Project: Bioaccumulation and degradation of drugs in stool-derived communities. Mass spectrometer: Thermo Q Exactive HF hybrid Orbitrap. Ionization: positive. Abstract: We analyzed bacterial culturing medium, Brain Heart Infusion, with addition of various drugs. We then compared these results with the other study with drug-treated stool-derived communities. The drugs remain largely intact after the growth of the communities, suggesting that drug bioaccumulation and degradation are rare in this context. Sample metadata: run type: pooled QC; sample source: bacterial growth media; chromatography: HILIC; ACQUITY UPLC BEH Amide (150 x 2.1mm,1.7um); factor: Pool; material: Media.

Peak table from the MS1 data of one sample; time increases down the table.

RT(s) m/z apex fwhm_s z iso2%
171 474.2919 3.2e5 4 - -
171 644.3074 3.6e6 2 1 -
171 290.1347 3.0e6 3 - -
171 319.1501 1.2e6 2 - -
171 211.1077 1.2e6 2 - -
171 502.2989 1.2e6 2 1 -
171 351.2028 1.1e6 3 - -
171 519.2933 1.0e6 2 - -
171 450.2571 9.9e5 3 - -
171 434.2247 5.5e5 5 - -
171 157.1336 5.3e5 3 - -
171 251.6525 5.1e5 2 - -
171 372.1878 5.1e5 5 - -
171 131.3359 4.3e5 4 - -
171 513.3144 3.8e5 3 - -
171 383.1538 3.7e5 2 - -
171 390.1983 3.6e5 3 - -
171 473.3090 3.5e5 4 - -
171 680.6862 3.1e5 2 - -
172 417.2456 4.3e6 2 1 -
172 361.2445 4.3e6 4 1 -
172 252.1078 3.4e6 4 1 -
172 334.1609 3.4e6 2 1 -
172 463.2036 1.5e6 3 1 43
172 387.1871 1.4e6 2 - -
172 348.0705 1.3e6 2 - -
172 278.1348 1.1e6 3 - -
172 288.2278 8.4e5 2 - -
172 428.2141 8.4e5 4 - -
172 287.1172 8.1e5 2 - -
172 214.6344 5.8e5 2 - -
172 507.2689 5.5e5 2 - -
172 432.2820 5.0e5 4 - -
172 757.3756 4.0e5 3 - -
172 488.2829 3.3e5 4 - -
172 452.2500 3.3e5 2 - -
172 356.1928 4.7e6 2 1 -
172 416.2140 2.5e6 2 1 -
172 428.2617 2.3e6 2 - -
172 600.2986 2.0e6 2 1 -
